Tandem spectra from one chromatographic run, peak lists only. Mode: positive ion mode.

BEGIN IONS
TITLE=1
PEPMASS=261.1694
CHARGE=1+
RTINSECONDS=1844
171.014 100
153.003 27
155.019 21
225.097 13
207.086 6
172.013 5
137.008 5
209.102 3
END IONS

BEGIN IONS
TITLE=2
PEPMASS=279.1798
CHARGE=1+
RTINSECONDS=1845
171.014 100
225.097 61
153.003 45
207.086 26
149.023 21
155.019 17
209.102 15
137.008 11
279.180 11
172.013 4
226.098 4
261.169 3
57.071 3
154.003 3
208.086 2
END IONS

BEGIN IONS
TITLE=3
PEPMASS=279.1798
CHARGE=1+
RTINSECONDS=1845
171.014 100
225.097 58
153.003 41
207.086 27
149.023 19
155.019 16
209.102 14
279.180 10
137.008 9
172.013 5
226.098 5
57.071 3
261.169 3
154.002 3
172.075 2
208.085 2
END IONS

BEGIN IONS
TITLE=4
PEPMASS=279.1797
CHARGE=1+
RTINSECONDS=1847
171.014 100
225.097 61
153.003 47
149.023 27
207.086 24
155.019 18
209.102 13
137.008 11
279.180 9
172.013 5
57.071 5
226.098 4
261.170 3
172.075 3
154.003 2
208.088 2
170.096 2
121.014 2
END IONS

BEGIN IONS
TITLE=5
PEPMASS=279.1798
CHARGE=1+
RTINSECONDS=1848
171.014 100
225.097 62
153.003 38
149.023 29
207.086 28
155.019 16
209.102 14
279.180 12
137.008 8
226.099 5
172.013 5
57.071 4
261.169 3
208.088 2
172.076 2
154.003 2
END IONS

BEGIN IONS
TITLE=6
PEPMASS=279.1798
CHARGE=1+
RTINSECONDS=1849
171.014 100
225.097 57
153.003 42
149.023 31
207.086 25
155.019 15
209.102 13
279.180 9
137.008 8
226.099 6
57.070 6
172.013 6
172.076 3
261.169 3
157.088 3
154.003 2
END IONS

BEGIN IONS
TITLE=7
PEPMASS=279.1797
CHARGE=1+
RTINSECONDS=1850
171.014 100
225.097 59
153.003 38
149.023 34
207.086 27
155.019 17
209.102 14
279.179 10
137.008 10
57.071 6
172.013 6
226.099 5
261.169 4
157.088 4
END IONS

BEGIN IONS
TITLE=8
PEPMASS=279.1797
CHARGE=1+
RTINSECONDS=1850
171.014 100
225.097 57
149.023 37
153.003 36
207.086 26
155.019 17
209.102 13
279.180 9
137.008 7
57.070 6
172.013 5
226.098 5
172.075 4
157.088 2
154.003 2
END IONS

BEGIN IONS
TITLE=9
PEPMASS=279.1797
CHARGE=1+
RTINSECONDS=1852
171.014 100
225.097 53
153.003 46
149.023 34
207.086 23
155.019 18
209.102 12
137.008 9
279.179 9
172.013 6
57.071 6
226.098 5
172.076 4
261.169 3
157.089 3
END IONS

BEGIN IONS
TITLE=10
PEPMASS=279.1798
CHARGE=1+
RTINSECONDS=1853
171.014 100
225.097 60
153.003 42
149.023 34
207.086 25
155.019 19
209.102 14
279.180 11
137.008 8
57.071 5
172.013 5
226.098 4
172.076 4
261.169 3
157.089 3
154.003 2
271.097 2
208.088 2
END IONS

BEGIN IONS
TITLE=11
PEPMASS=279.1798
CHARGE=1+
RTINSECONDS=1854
171.014 100
225.097 56
149.023 41
153.003 28
207.086 23
155.019 18
209.102 13
279.180 10
57.071 7
137.008 6
172.013 5
226.098 5
172.075 5
261.168 3
157.089 2
150.027 2
208.087 2
END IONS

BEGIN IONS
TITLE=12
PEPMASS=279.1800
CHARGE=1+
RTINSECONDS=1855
171.014 100
225.097 59
149.023 46
153.003 34
207.086 25
155.019 19
209.102 12
279.180 11
137.008 7
57.071 6
172.014 6
172.075 5
226.098 4
157.088 3
261.169 3
END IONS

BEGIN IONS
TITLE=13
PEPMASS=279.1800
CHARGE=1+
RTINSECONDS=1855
171.014 100
225.097 49
149.023 35
153.003 33
207.086 22
155.019 17
209.102 11
279.180 8
57.071 6
137.008 6
172.075 5
172.014 5
226.098 4
261.168 2
157.088 2
END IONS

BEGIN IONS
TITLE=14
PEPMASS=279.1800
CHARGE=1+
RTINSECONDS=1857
171.014 100
149.023 70
225.097 52
153.003 40
207.086 23
155.019 18
57.071 12
209.102 12
172.075 8
172.013 7
279.178 7
137.008 7
226.100 4
157.088 4
150.026 4
170.096 3
174.091 2
END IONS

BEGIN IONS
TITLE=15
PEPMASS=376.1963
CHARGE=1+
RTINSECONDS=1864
172.115 100
276.144 98
116.053 62
318.155 41
115.076 30
57.071 28
204.087 16
59.991 12
97.065 10
220.081 6
277.146 5
206.102 5
186.091 5
262.129 5
173.117 5
123.080 5
258.134 3
321.159 2
END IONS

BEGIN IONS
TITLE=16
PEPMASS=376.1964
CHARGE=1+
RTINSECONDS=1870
276.144 100
172.115 90
116.053 60
318.155 35
115.075 24
57.071 21
204.087 16
59.991 11
206.103 8
97.065 7
277.147 7
186.091 5
262.128 4
55.055 4
123.080 3
258.134 3
220.081 2
171.103 2
END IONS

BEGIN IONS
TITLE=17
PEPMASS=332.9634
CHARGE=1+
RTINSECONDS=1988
166.986 100
332.964 40
165.978 6
91.055 5
240.268 4
167.989 3
197.950 2
257.018 2
END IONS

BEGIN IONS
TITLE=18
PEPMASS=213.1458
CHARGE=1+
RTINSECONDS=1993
213.146 100
158.026 1
185.072 1
141.000 1
69.070 1
57.070 1
107.085 1
83.021 1
83.086 1
125.010 1
END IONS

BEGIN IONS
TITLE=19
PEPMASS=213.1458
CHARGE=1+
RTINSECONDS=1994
213.146 100
141.000 1
196.062 1
185.069 1
57.070 1
69.071 1
89.060 1
83.086 1
119.060 1
158.026 1
67.982 1
END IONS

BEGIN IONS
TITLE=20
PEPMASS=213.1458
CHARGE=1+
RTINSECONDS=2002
213.146 100
158.027 1
69.070 1
57.071 1
185.071 1
141.000 1
177.127 1
168.066 1
83.049 1
63.072 1
75.010 1
75.005 1
97.020 1
END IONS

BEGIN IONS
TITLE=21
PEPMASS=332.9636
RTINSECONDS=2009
166.986 100
332.964 87
240.268 10
91.055 9
165.978 5
257.019 4
167.988 4
197.950 3
58.066 2
END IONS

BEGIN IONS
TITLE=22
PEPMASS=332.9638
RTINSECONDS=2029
166.986 100
332.964 99
240.268 12
91.055 11
165.978 5
257.020 4
58.066 3
167.989 3
197.950 2
END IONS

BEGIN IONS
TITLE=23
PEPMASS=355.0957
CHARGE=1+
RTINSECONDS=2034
57.071 100
156.138 37
100.076 11
END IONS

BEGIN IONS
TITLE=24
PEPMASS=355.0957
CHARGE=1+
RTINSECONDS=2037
57.071 100
156.138 30
100.076 11
END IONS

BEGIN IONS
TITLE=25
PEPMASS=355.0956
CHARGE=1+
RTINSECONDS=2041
57.071 100
156.138 35
100.076 11
END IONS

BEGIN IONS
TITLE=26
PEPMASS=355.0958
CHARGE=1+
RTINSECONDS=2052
57.071 100
156.138 35
100.076 11
END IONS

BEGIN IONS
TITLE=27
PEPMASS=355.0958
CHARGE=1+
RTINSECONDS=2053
57.071 100
156.138 34
100.076 11
58.074 2
END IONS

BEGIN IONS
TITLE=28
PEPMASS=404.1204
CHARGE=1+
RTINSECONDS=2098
136.050 100
78.034 22
120.056 21
172.115 5
284.267 4
51.024 4
75.006 3
81.034 3
57.070 3
238.191 3
262.256 2
400.434 2
57.987 2
213.833 2
END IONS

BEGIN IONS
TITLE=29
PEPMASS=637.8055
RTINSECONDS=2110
581.242 100
525.179 84
393.085 40
337.023 37
582.245 27
526.182 22
469.117 21
147.117 6
239.046 6
470.121 5
394.091 4
295.108 3
338.027 3
413.056 2
END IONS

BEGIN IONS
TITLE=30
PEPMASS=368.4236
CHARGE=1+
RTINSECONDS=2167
368.424 100
324.326 39
60.081 1
END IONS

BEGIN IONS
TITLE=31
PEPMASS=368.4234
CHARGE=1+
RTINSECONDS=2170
368.424 100
324.326 20
60.081 1
END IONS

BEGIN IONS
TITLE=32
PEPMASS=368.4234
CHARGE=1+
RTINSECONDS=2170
368.424 100
324.326 17
60.081 1
END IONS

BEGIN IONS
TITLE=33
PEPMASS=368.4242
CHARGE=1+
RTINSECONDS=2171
368.425 100
324.326 14
60.081 1
END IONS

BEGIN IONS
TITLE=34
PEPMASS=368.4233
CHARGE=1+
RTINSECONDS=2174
368.424 100
324.326 10
202.068 2
203.076 2
60.081 1
END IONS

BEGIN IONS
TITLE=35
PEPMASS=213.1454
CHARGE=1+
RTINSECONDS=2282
213.146 100
141.000 2
89.060 1
158.027 1
185.072 1
69.070 1
57.071 1
END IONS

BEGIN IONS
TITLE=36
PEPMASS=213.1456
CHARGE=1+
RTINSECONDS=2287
213.146 100
89.060 2
185.071 1
133.086 1
109.101 1
210.205 1
END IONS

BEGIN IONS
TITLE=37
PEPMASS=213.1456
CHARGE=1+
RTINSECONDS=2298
213.146 100
89.060 1
205.189 1
91.027 1
END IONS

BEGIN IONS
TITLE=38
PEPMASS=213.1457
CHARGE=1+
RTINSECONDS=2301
213.146 100
185.070 1
102.001 1
END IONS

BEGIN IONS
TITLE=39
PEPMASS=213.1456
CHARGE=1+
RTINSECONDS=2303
213.146 100
185.070 1
89.060 1
141.000 1
69.070 1
88.865 1
135.180 1
133.850 1
END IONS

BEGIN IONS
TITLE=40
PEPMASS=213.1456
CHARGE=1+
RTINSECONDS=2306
213.146 100
185.070 1
89.060 1
71.028 1
END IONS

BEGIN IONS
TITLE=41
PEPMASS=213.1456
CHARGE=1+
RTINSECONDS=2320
213.146 100
89.060 1
168.138 1
185.070 1
162.996 1
END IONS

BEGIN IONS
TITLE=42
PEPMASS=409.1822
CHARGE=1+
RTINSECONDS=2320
116.053 100
172.115 65
57.071 47
204.087 25
59.991 22
89.042 7
55.055 4
173.119 3
128.143 3
203.076 3
130.069 2
END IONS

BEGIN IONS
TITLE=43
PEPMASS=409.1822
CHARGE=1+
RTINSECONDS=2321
116.053 100
172.115 50
57.071 49
204.087 23
59.991 21
89.042 6
55.055 4
128.143 3
END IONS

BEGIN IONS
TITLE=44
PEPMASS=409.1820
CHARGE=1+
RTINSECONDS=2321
116.053 100
172.115 60
57.071 44
59.991 25
204.087 23
89.042 7
128.143 4
55.055 4
173.118 3
130.068 2
117.056 2
END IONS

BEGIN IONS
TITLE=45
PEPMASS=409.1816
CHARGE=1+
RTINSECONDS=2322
116.053 100
172.115 58
57.071 44
204.087 25
59.991 24
89.042 7
128.143 4
55.055 3
117.056 2
END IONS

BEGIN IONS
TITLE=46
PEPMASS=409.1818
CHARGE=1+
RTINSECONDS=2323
116.053 100
172.115 60
57.071 54
204.087 23
59.991 21
89.043 4
55.055 3
128.144 2
200.226 2
156.837 2
234.215 2
314.701 2
234.756 2
END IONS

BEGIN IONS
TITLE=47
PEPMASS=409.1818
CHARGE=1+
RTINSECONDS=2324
116.053 100
172.115 55
57.071 49
204.087 24
59.991 23
89.042 6
55.055 5
128.143 3
130.069 2
173.119 2
117.057 2
END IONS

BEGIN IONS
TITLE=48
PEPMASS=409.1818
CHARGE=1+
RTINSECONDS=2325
116.053 100
172.115 57
57.071 45
204.087 22
59.991 21
89.042 6
55.055 4
128.143 3
END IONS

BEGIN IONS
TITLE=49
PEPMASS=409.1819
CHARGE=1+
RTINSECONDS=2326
116.053 100
172.115 65
57.071 43
204.087 26
59.991 24
89.042 8
55.055 5
128.143 2
END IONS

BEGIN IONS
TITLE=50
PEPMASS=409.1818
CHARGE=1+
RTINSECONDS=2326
116.053 100
172.115 74
57.071 42
204.087 25
59.991 21
89.042 6
55.055 3
END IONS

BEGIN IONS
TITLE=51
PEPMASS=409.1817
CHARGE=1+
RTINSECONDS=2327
116.053 100
57.071 54
172.115 51
59.991 25
204.087 23
173.119 10
117.057 10
89.042 6
128.143 4
55.055 4
205.089 3
58.074 3
118.049 2
130.068 2
END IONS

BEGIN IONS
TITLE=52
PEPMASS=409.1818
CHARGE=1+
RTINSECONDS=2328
116.053 100
172.115 56
57.071 48
204.087 24
59.991 22
89.043 6
55.055 4
128.143 3
173.118 3
END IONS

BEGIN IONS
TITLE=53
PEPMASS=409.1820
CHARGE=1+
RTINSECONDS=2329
116.053 100
172.115 62
57.071 45
204.087 24
59.991 21
89.042 6
55.055 5
128.143 3
173.119 2
130.068 2
END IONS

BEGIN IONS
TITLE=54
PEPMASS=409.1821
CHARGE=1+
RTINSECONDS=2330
116.053 100
172.115 57
57.071 42
59.991 24
204.087 22
89.042 7
55.055 4
128.143 4
173.118 3
130.068 3
END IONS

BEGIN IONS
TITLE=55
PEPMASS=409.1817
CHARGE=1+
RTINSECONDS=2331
116.053 100
172.115 59
57.071 43
204.087 25
59.991 24
89.042 7
55.055 4
128.143 3
173.119 2
END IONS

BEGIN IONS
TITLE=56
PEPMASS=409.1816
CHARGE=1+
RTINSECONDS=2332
116.053 100
172.115 63
57.071 44
204.087 24
59.991 23
89.042 5
55.055 4
128.143 3
173.118 2
END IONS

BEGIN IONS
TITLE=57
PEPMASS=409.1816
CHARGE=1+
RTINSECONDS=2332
116.053 100
172.115 56
57.071 48
204.087 22
59.991 22
89.042 6
55.055 5
128.143 3
130.068 2
END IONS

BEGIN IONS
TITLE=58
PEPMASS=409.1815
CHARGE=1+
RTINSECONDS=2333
116.053 100
172.115 59
57.071 49
59.991 24
204.087 23
89.042 6
128.143 5
55.055 4
END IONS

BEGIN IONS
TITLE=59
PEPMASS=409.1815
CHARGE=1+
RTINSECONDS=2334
116.053 100
172.115 57
57.071 48
204.087 27
59.991 22
89.042 7
55.055 5
128.143 4
173.118 4
END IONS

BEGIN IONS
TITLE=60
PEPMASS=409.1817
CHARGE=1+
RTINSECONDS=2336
116.053 100
172.115 65
57.071 46
204.087 24
59.991 19
89.042 7
55.055 4
173.118 4
128.143 3
END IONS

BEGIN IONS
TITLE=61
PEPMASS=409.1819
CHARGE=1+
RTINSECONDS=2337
116.053 100
172.115 64
57.071 39
204.088 22
59.991 17
89.042 5
55.055 4
128.143 2
END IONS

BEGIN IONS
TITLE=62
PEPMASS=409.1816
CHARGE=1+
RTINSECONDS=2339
116.053 100
172.115 74
57.071 43
204.087 29
59.991 21
89.042 6
128.144 3
55.055 2
END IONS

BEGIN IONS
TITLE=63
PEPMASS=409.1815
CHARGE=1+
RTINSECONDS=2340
116.053 100
172.115 60
57.071 49
204.087 26
59.991 24
89.042 8
55.055 5
128.143 2
END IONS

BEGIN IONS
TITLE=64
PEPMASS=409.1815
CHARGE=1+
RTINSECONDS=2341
116.053 100
57.071 57
172.115 54
59.991 28
204.087 26
89.042 4
128.143 4
58.029 2
80.921 2
312.887 2
354.000 2
END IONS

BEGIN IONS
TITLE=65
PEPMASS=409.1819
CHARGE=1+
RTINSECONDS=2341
116.053 100
172.115 57
57.071 50
59.991 23
204.087 20
173.118 11
117.057 8
89.042 7
58.074 5
205.091 4
55.055 4
128.143 3
118.048 3
130.069 3
END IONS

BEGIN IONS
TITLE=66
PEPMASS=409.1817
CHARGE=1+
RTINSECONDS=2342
116.053 100
172.115 60
57.071 43
204.087 23
59.991 22
89.042 7
55.055 4
128.143 4
END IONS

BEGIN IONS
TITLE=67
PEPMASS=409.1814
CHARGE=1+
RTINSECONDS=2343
116.053 100
172.115 54
57.071 44
204.087 26
59.991 22
89.042 7
55.055 4
128.143 3
END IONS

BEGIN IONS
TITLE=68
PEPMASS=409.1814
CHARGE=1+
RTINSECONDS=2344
116.053 100
172.115 56
57.071 49
59.991 24
204.087 21
89.042 7
55.055 5
128.144 3
130.068 3
117.056 2
END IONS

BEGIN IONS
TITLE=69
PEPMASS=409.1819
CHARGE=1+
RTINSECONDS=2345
116.053 100
172.115 54
57.071 49
204.087 24
59.991 24
89.042 6
55.055 5
128.143 3
END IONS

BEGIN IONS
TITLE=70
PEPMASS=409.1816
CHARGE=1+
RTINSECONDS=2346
116.053 100
172.115 62
57.071 50
59.991 22
204.087 21
89.042 6
55.055 3
128.143 2
END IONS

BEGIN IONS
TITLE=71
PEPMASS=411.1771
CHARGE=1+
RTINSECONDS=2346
116.053 100
57.071 62
172.115 50
59.991 27
118.049 24
117.057 15
173.119 14
204.087 14
174.111 13
206.083 9
58.074 6
89.042 6
61.987 5
55.055 4
128.143 4
205.090 3
END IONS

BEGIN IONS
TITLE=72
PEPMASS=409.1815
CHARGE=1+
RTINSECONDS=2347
116.053 100
172.115 59
57.071 51
59.991 23
204.087 22
89.042 6
55.055 3
128.144 2
END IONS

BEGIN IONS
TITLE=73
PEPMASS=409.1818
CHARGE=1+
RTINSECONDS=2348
116.053 100
172.115 58
57.071 46
204.087 23
59.991 22
89.042 6
55.055 5
128.143 4
END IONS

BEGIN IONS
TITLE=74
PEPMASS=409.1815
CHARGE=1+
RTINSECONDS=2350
116.053 100
172.115 59
57.071 56
59.991 22
204.087 20
89.042 6
55.055 5
130.068 4
128.143 2
END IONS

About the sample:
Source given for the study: environmental samples
This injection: method: carboxylic derivatization; material: fracking fluid
Data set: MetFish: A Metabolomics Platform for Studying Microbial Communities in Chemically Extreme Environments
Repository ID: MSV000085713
